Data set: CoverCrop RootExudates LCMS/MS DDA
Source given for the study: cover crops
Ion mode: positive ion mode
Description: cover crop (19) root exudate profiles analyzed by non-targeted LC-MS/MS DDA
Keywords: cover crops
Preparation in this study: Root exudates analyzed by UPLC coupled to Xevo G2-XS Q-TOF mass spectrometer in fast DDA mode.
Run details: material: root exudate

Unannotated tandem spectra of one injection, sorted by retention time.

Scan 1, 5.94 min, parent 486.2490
99.042	36
100.111	55
114.093	100
133.085	64
136.113	50
137.061	50
213.201	44
215.152	38
228.176	38
231.221	52
243.051	36
247.109	42
282.778	39
301.202	42
333.207	38
338.209	45
346.904	36
358.209	50
368.040	52
368.156	41
381.074	58
385.020	39
388.297	41
413.792	70
438.225	38
446.225	36
446.291	42
468.139	39

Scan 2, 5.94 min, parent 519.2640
190.056	65
228.160	63
331.677	65
373.751	71
438.355	91
455.836	91
484.332	68
486.259	100
487.221	62
490.322	65
491.342	71

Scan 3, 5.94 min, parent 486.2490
100.075	43
100.111	68
114.099	60
152.113	47
177.103	52
202.096	48
213.087	100
217.171	75
221.146	60
239.966	73
284.064	55
326.690	62
337.145	43
343.149	45
353.927	60
359.019	43
368.177	67
368.229	42
370.135	45
371.129	88
390.135	48
401.195	47
417.846	57
430.326	98
436.329	43
468.239	67
470.221	88
479.145	83

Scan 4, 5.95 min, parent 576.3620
107.057	34
130.092	100
131.086	30
205.088	34
207.066	59
210.154	59
247.149	31
273.125	41
306.073	42
316.783	31
332.323	49
338.852	62
362.208	42
367.227	30
370.166	33
380.989	42
392.171	57
394.684	38
420.730	50
420.800	48
427.271	55
431.214	66
448.292	40
512.309	42
522.274	35
523.033	48
528.319	38
570.743	63

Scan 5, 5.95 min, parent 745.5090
330.905	2
347.156	3
397.308	4
402.085	2
516.344	2
522.140	3
531.860	2
554.865	2
560.314	2
572.215	2
606.627	2
618.306	2
619.219	2
646.326	2
647.158	3
655.707	2
664.440	3
677.307	3
682.258	2
692.444	2
695.475	2
700.169	2
701.170	2
705.206	3
709.352	2
728.250	4
736.536	3
745.503	100

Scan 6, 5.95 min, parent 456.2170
100.117	26
116.089	100
147.053	51
184.195	28
189.057	25
207.068	30
215.065	49
224.082	80
267.022	41
270.998	32
273.114	29
275.096	51
329.074	29
337.289	38
339.250	26
339.840	28
344.274	33
345.104	37
353.240	31
370.238	26
375.138	51
397.138	39
412.409	30
416.095	35
429.176	35
439.238	27
445.276	41
452.258	28

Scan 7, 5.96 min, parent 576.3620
114.056	44
143.037	52
200.169	40
266.131	57
268.215	49
275.124	51
281.102	59
285.112	43
323.096	65
332.251	52
336.227	41
367.255	60
419.069	62
420.976	41
430.255	94
449.264	43
463.819	71
487.434	49
488.798	48
489.738	40
495.258	41
496.012	40
508.338	52
516.273	43
519.392	41
520.354	40
537.417	48
540.878	100

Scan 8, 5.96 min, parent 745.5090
133.094	1
213.090	1
295.086	1
439.117	1
443.107	1
454.433	2
474.328	1
498.776	1
516.559	1
557.965	1
561.969	1
580.610	1
591.033	1
615.392	1
617.183	1
618.913	1
630.455	1
635.365	1
639.204	1
677.695	2
698.833	1
701.981	1
706.172	1
723.398	1
727.422	1
741.086	1
743.569	1
745.518	100

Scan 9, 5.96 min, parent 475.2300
98.027	41
112.111	67
149.924	48
174.103	41
179.097	100
184.141	52
210.147	48
248.187	90
254.058	54
261.126	46
265.113	49
265.232	54
266.189	52
269.180	44
278.203	44
324.249	49
336.118	49
348.172	59
357.076	43
361.241	77
373.208	79
379.151	46
391.130	48
394.212	44
402.824	97
417.233	44
430.262	44
473.349	54

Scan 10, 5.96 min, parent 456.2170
81.076	38
112.114	42
114.092	45
132.103	30
148.121	28
149.028	42
161.140	47
221.079	30
223.169	94
230.232	30
242.020	32
253.201	26
270.733	36
283.121	35
351.125	29
359.226	26
371.060	33
375.179	47
378.742	45
379.137	44
387.257	28
394.245	39
396.224	33
410.198	29
411.420	39
438.319	28
440.235	55
456.217	100

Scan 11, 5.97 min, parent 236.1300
79.059	9
107.093	15
108.960	9
109.989	11
113.945	9
120.087	10
121.070	16
121.963	13
124.975	10
134.103	14
136.039	13
138.969	11
149.022	17
150.921	11
150.959	16
154.040	9
154.047	27
157.117	20
159.046	11
177.040	13
181.075	15
192.154	19
193.090	10
206.099	29
207.099	26
207.108	100
221.128	38
222.140	13

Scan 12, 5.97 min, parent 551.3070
149.024	100
162.060	36
166.084	37
193.050	59
250.899	41
251.185	41
281.102	75
281.118	41
358.257	39
387.298	78
389.162	39
394.795	43
421.218	74
428.960	49
451.255	81
453.284	43
487.395	44
494.192	41
503.323	50
504.369	37
511.390	54
520.165	37
520.276	71
542.812	43
542.874	43
543.170	37
546.698	38
547.873	41

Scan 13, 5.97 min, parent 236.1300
82.983	13
83.088	9
113.941	9
121.105	18
131.089	9
133.913	7
135.091	16
139.961	11
140.080	8
148.003	10
149.016	10
149.026	12
154.050	29
155.052	8
161.134	9
179.048	8
179.080	8
183.125	11
189.902	9
207.098	37
207.105	100
208.104	14
208.119	27
209.131	8
216.079	9
221.093	11
221.121	51
222.136	37

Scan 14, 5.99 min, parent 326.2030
67.053	7
79.058	12
81.068	12
83.087	5
100.109	22
107.085	8
108.089	9
124.008	10
124.114	85
125.097	9
133.100	8
134.099	7
152.106	100
153.114	8
154.005	6
165.047	5
171.107	8
180.052	6
181.056	6
187.039	10
192.118	9
193.088	9
208.120	5
224.213	6
244.147	7
253.107	8
285.102	8
309.159	5

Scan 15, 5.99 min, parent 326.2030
82.065	7
97.103	5
98.101	9
100.118	17
107.087	19
124.112	68
124.123	13
125.088	9
141.088	7
149.032	8
152.107	100
152.117	14
153.118	11
171.100	9
182.152	7
197.130	7
199.050	11
202.028	6
204.994	13
205.133	7
213.193	8
216.066	10
224.200	14
266.157	6
268.167	13
281.184	12
308.268	12
320.131	5

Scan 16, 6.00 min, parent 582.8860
159.124	4
183.129	4
195.148	4
257.097	9
257.218	4
302.148	5
304.230	4
313.267	5
324.762	4
378.160	4
392.924	4
396.318	6
403.809	4
431.177	5
484.734	4
486.764	4
501.918	4
504.014	7
504.734	4
520.165	4
522.707	4
538.345	4
539.896	4
546.904	4
548.338	4
565.242	8
565.288	7
582.890	100

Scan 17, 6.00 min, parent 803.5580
164.919	1
215.072	1
359.187	1
437.068	2
461.183	1
477.088	1
479.203	1
553.462	1
569.197	1
572.309	1
602.151	1
604.747	1
606.329	1
613.111	1
641.969	1
680.973	1
713.145	1
721.294	1
741.384	2
751.335	2
752.074	1
764.164	1
765.081	1
773.355	1
775.982	1
785.002	3
795.577	1
803.562	100

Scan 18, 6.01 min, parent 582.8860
133.087	24
140.070	24
207.061	35
215.139	44
223.052	36
269.094	23
300.706	100
312.146	26
326.143	23
341.257	25
345.696	53
374.932	22
417.222	30
427.281	29
430.095	38
433.812	46
434.354	50
453.300	32
473.990	25
475.783	23
493.463	23
543.808	28
547.092	32
554.729	62
565.327	23
571.938	24
572.332	23
574.730	32

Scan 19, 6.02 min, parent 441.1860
112.114	19
114.093	100
115.093	17
140.074	17
148.117	19
157.051	18
171.098	31
171.107	16
182.158	19
196.178	38
197.080	17
209.168	28
210.146	49
211.089	35
211.108	29
212.103	24
220.193	22
228.158	38
253.101	33
253.110	22
265.224	15
267.126	59
273.167	17
281.147	15
303.231	16
366.877	34
423.048	30
441.181	20

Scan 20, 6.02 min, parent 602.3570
89.058	4
125.096	4
133.087	8
177.114	7
215.129	100
216.132	15
241.142	4
259.153	13
259.165	16
303.185	23
347.205	15
347.220	5
391.238	4
435.265	3
443.050	3
523.240	4
567.328	4
567.355	4
585.311	3

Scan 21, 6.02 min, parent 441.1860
93.076	18
100.114	32
111.078	29
112.108	37
112.114	26
114.092	77
143.109	20
196.170	24
207.054	18
210.149	35
211.091	80
211.101	25
213.202	21
220.193	22
231.118	20
253.100	19
253.113	42
267.121	100
268.131	28
304.137	21
322.254	25
336.228	19
340.273	41
341.239	20
360.047	23
423.174	18
424.219	25
441.188	88

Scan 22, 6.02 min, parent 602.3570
89.061	8
114.094	4
133.084	12
177.116	7
207.064	4
215.128	100
215.187	3
259.153	22
303.185	16
340.256	4
347.202	8
348.110	5
348.214	7
350.729	3
357.139	3
370.072	4
391.229	8
409.241	5
419.171	4
426.284	4
435.257	3
460.147	5
471.331	4
531.438	4
567.349	6
578.392	4
594.953	3
602.349	3

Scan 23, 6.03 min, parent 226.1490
55.054	18
67.056	17
69.069	34
77.039	20
79.056	61
81.068	31
81.074	77
83.051	27
83.087	100
91.052	18
91.057	17
93.071	87
95.085	51
96.082	26
97.065	27
97.102	21
105.075	22
107.086	70
111.081	31
121.103	42
131.090	34
138.129	26
147.124	18
156.176	17
173.139	18
180.175	19
196.115	17
211.138	26

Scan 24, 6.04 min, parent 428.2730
109.106	6
129.091	5
136.117	6
142.124	17
154.117	6
154.122	13
154.135	3
172.133	63
172.142	23
173.135	4
179.103	3
232.169	3
242.210	6
254.214	100
255.216	13
257.025	6
310.252	4
314.233	35
315.234	7
335.732	6
346.218	13
346.234	4
410.275	4
428.269	21

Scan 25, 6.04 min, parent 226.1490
67.055	23
69.071	19
77.039	23
79.055	72
81.070	86
82.068	15
83.085	69
91.055	47
93.070	100
95.085	59
95.093	16
96.083	13
97.067	28
97.102	41
98.100	11
100.077	17
105.070	30
107.086	87
110.097	30
111.081	13
121.101	43
124.110	13
124.118	18
131.084	18
135.118	15
180.172	14
180.181	13
211.139	14

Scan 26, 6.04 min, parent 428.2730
142.120	7
151.115	5
154.121	6
154.131	12
172.131	39
172.140	23
173.144	3
179.108	7
197.128	3
232.155	10
232.163	3
242.202	4
242.215	14
254.211	100
314.230	34
314.257	4
346.224	20
387.228	5

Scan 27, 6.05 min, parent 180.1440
67.055	15
69.075	18
77.041	26
79.050	41
79.058	65
80.054	17
80.060	20
81.071	18
82.068	30
84.084	42
91.055	100
93.069	52
93.075	37
94.064	48
95.085	33
96.082	36
98.101	30
98.961	47
105.070	16
107.086	35
108.079	27
110.098	56
122.097	50
122.108	21
123.106	14
124.109	22
152.061	13
165.072	14

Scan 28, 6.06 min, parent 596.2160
89.062	7
149.023	100
150.032	4
193.053	12
237.074	10
237.085	6
281.102	28
282.107	4
325.134	4
473.147	53
474.159	10

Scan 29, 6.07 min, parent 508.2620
115.964	33
379.290	36
399.782	35
416.806	70
436.310	100
451.292	35
491.286	54

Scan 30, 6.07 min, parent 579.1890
89.060	8
133.091	6
149.025	100
150.028	8
193.049	11
193.061	6
222.145	4
237.073	7
240.034	3
281.039	3
281.103	21
314.238	5
379.224	5
473.143	15
474.160	9
480.161	6
487.484	4
507.855	3
539.723	4
